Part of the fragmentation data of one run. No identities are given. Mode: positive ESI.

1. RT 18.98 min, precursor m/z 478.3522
Product m/z | intensity
---: | ---:
88.112 | 1000
88.075 | 275
89.115 | 207
89.079 | 47

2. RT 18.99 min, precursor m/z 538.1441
Product m/z | intensity
---: | ---:
223.063 | 1000
299.061 | 399
225.042 | 196
281.051 | 164
227.021 | 38
301.059 | 26

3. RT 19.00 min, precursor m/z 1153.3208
Product m/z | intensity
---: | ---:
289.086 | 1000
577.165 | 844
595.175 | 325
1153.318 | 195

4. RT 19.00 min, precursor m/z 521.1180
Product m/z | intensity
---: | ---:
223.063 | 1000
299.061 | 719
225.043 | 419
281.051 | 343
184.073 | 251
104.107 | 149
227.022 | 65
185.077 | 60
105.110 | 37
149.045 | 30
283.030 | 27
297.083 | 21
465.219 | 21

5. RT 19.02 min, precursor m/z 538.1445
Product m/z | intensity
---: | ---:
223.064 | 1000
224.064 | 726
300.062 | 417
299.061 | 313
282.052 | 187
225.043 | 174
281.051 | 141
226.043 | 112
227.022 | 41
427.240 | 36
298.084 | 34
483.301 | 32
207.032 | 24
228.022 | 23
371.178 | 22

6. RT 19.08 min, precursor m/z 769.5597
Product m/z | intensity
---: | ---:
769.571 | 1000
184.073 | 815
413.267 | 681
379.283 | 238
329.241 | 83
487.256 | 73
105.038 | 65
218.749 | 64
380.894 | 63
89.865 | 61
464.147 | 60
106.108 | 57
140.020 | 56
86.925 | 56

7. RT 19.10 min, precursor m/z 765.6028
Product m/z | intensity
---: | ---:
747.592 | 1000
381.297 | 520
407.294 | 448
184.073 | 62
481.335 | 39
83.068 | 31
765.608 | 28
83.063 | 26
356.279 | 24
406.296 | 23
261.940 | 23
237.073 | 23

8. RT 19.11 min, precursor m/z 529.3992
Product m/z | intensity
---: | ---:
184.073 | 1000
104.107 | 691
185.076 | 244
105.110 | 150
512.394 | 54
86.096 | 40
418.228 | 28
347.339 | 22

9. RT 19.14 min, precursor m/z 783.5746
Product m/z | intensity
---: | ---:
393.297 | 1000
413.266 | 526
184.073 | 304
301.139 | 44
185.076 | 36
393.237 | 33

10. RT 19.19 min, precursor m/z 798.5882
Product m/z | intensity
---: | ---:
149.023 | 1000
184.073 | 330
167.034 | 230
71.086 | 71
279.159 | 54
391.284 | 37
250.106 | 30
589.874 | 29

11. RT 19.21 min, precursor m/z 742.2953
Product m/z | intensity
---: | ---:
286.274 | 1000
184.073 | 120
81.874 | 27
549.959 | 26
341.221 | 23
605.000 | 23
334.347 | 23
260.189 | 22
298.293 | 20

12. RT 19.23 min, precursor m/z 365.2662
Product m/z | intensity
---: | ---:
365.266 | 1000
81.070 | 160
95.085 | 148
305.245 | 127
57.070 | 97
83.085 | 94
69.070 | 86
97.101 | 77
123.117 | 77
109.101 | 71
121.101 | 68
163.195 | 57
85.101 | 57
83.892 | 52

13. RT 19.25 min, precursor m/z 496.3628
Product m/z | intensity
---: | ---:
184.073 | 1000
104.107 | 644
86.096 | 49
478.328 | 40
313.273 | 22

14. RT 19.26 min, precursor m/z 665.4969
Product m/z | intensity
---: | ---:
184.073 | 1000
353.232 | 310
68.931 | 257
171.934 | 250
91.935 | 239
81.904 | 229
198.897 | 229
292.817 | 222
220.782 | 220
297.043 | 209

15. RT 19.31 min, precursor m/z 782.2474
Product m/z | intensity
---: | ---:
184.073 | 1000
782.247 | 161
632.185 | 51
717.067 | 48
290.852 | 45
124.960 | 44
738.439 | 43
191.154 | 42
397.286 | 42
165.003 | 41
131.048 | 40

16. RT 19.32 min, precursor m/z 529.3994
Product m/z | intensity
---: | ---:
184.073 | 1000
104.107 | 709
185.076 | 210
105.110 | 156
512.393 | 53
86.096 | 33

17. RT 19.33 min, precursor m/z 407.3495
Product m/z | intensity
---: | ---:
348.331 | 1000
125.096 | 980
57.070 | 631
81.018 | 603
167.035 | 596
152.107 | 590
107.085 | 566
89.059 | 542
93.072 | 491

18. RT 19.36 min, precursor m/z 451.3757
Product m/z | intensity
---: | ---:
451.375 | 1000
60.081 | 66
396.244 | 51
128.894 | 45
98.026 | 44

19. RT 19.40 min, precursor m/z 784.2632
Product m/z | intensity
---: | ---:
184.072 | 1000
784.260 | 460
151.061 | 68
305.245 | 65
349.410 | 57

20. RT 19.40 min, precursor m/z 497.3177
Product m/z | intensity
---: | ---:
442.259 | 1000
184.073 | 262
104.107 | 229
185.076 | 145
441.255 | 144
186.077 | 115
386.195 | 106
105.110 | 89
282.949 | 29
132.839 | 29
323.143 | 28

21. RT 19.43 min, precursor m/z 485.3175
Product m/z | intensity
---: | ---:
430.259 | 1000
374.196 | 202
429.255 | 152
373.193 | 76
318.134 | 29

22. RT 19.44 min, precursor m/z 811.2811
Product m/z | intensity
---: | ---:
184.073 | 1000
296.919 | 333
197.192 | 260
649.782 | 249

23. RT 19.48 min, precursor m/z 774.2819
Product m/z | intensity
---: | ---:
184.073 | 1000
185.076 | 131
311.279 | 36
86.096 | 33

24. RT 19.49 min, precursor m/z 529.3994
Product m/z | intensity
---: | ---:
184.073 | 1000
104.107 | 735
529.402 | 145
511.390 | 54
86.096 | 45
346.334 | 22

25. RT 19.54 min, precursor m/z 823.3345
Product m/z | intensity
---: | ---:
423.308 | 1000
184.073 | 261
490.044 | 135
534.037 | 65
95.086 | 47
608.902 | 47

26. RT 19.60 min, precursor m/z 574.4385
Product m/z | intensity
---: | ---:
102.128 | 1000
103.131 | 217

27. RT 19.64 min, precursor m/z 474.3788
Product m/z | intensity
---: | ---:
362.196 | 1000
361.193 | 384
418.258 | 368
74.060 | 361
306.133 | 139
305.130 | 100
417.254 | 62
119.085 | 32
418.319 | 29
74.096 | 27

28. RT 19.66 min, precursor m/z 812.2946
Product m/z | intensity
---: | ---:
413.266 | 1000
184.073 | 300
423.308 | 97
499.944 | 69
437.786 | 61

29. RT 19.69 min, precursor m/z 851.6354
Product m/z | intensity
---: | ---:
368.352 | 1000
851.634 | 263
202.107 | 230
651.530 | 161
284.185 | 159
123.116 | 117
311.294 | 87
402.212 | 86
394.368 | 55
102.091 | 39
324.216 | 35
84.080 | 33
166.158 | 23

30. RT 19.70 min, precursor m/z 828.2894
Product m/z | intensity
---: | ---:
740.199 | 1000
668.141 | 149
612.078 | 140
557.023 | 120
654.126 | 112
828.286 | 109
570.031 | 107
598.063 | 99
754.212 | 97
640.105 | 96
682.151 | 81
626.093 | 74
810.274 | 71
584.047 | 70
711.202 | 60
696.167 | 38
782.253 | 33
81.018 | 31
585.057 | 30
124.036 | 29
627.109 | 28
613.092 | 25

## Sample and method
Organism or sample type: Homo sapiens
Mass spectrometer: Orbitrap Eclipse
Preparation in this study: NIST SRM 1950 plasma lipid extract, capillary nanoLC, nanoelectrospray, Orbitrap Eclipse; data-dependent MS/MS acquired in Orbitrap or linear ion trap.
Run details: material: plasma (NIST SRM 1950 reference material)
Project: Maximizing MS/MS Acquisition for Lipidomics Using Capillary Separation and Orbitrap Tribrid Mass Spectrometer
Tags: lipidomics, nanoLC, tribrid instrument
MassIVE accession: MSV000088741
